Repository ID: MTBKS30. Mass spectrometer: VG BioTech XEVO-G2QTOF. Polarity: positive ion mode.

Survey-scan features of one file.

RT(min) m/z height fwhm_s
4.43 191.141 5.4e2 1
4.43 112.017 4.6e2 1
4.47 191.144 7.9e2 2
4.47 169.974 5.2e2 1
4.48 171.993 3.2e2 2
4.48 169.978 4.9e2 1
4.48 128.950 4.5e2 2
4.48 141.091 3.8e2 1
4.48 186.954 3.4e2 2
4.49 158.002 3.0e2 1
4.49 133.101 7.9e2 2
4.49 137.095 4.1e2 1
4.49 192.145 3.5e2 1
4.50 128.948 4.4e2 2
4.50 130.963 3.2e2 1
4.51 411.183 3.6e2 1
4.51 141.090 3.3e2 1
4.51 577.298 4.9e2 1
4.51 411.168 3.4e2 1
4.51 233.115 3.1e2 1
4.52 251.127 3.9e2 1
4.52 186.957 4.4e2 3
4.52 592.290 3.8e2 1
4.52 233.117 4.3e2 1
4.52 411.175 6.8e2 1
4.53 169.979 4.5e2 1
4.53 592.280 4.2e2 1
4.53 119.085 3.7e2 2
4.53 194.162 3.5e2 1
4.53 374.227 3.5e2 2
4.54 175.147 6.6e2 2
4.54 251.125 3.8e2 1
4.56 405.126 3.2e2 1
4.56 112.018 3.8e2 1
4.56 606.264 3.2e2 1
4.56 592.283 3.8e2 1
4.56 211.173 6.6e2 1
4.56 110.019 6.0e2 3
4.56 159.069 3.4e2 1
4.57 130.966 6.0e2 1
4.58 159.065 4.7e2 1
4.58 624.292 5.1e2 1
4.58 191.142 3.7e2 1
4.59 583.219 4.3e2 1
4.60 169.086 4.0e2 1
4.60 171.993 3.0e2 2
4.60 128.949 3.7e2 4
4.61 422.203 6.9e2 1
4.61 169.082 4.5e2 1
4.61 286.639 3.3e2 0
4.61 186.952 3.2e2 1
4.62 610.316 3.4e2 1
4.62 624.274 3.2e2 0
4.62 130.966 5.6e2 3
4.62 169.086 4.7e2 1
4.62 592.284 3.9e2 1
4.63 422.200 5.5e2 1
4.63 592.271 4.9e2 1
4.63 572.270 3.5e2 1
4.63 610.299 6.6e2 1
4.63 169.976 5.1e2 5
4.64 592.294 3.4e2 1
4.65 803.315 4.4e2 4
4.65 580.392 4.0e2 1
4.66 609.283 4.1e2 1
4.66 128.951 3.3e2 2
4.66 803.817 3.5e2 2
4.66 175.149 3.0e2 1
4.66 592.291 4.2e2 1
4.66 487.171 3.9e2 1
4.67 580.389 3.7e2 3
4.67 649.210 3.3e2 2
4.67 128.947 3.4e2 2
4.68 649.220 3.1e2 1
4.71 169.085 4.9e2 4
4.71 435.252 3.1e2 2
4.71 741.431 5.8e2 1
4.72 169.977 4.9e2 2
4.72 737.320 4.1e2 2
4.72 209.152 2.9e2 1
4.72 741.460 4.5e2 1
4.72 574.283 4.1e2 2
4.72 365.146 4.0e2 1
4.72 143.069 3.4e2 1
4.73 457.217 4.3e2 1
4.73 533.227 3.7e2 1
4.73 128.951 4.3e2 2
4.73 186.956 3.4e2 4
4.74 169.980 3.5e2 2
4.74 439.198 7.2e2 2
4.74 439.188 4.6e2 1
4.75 209.153 4.3e2 3
4.75 608.290 6.3e2 1
4.75 421.185 4.0e2 2
4.75 133.100 3.6e2 1
4.76 495.167 4.7e2 2
4.76 457.193 3.5e2 1
4.77 171.992 3.0e2 2
4.77 427.162 3.2e2 1
4.77 186.950 3.2e2 1
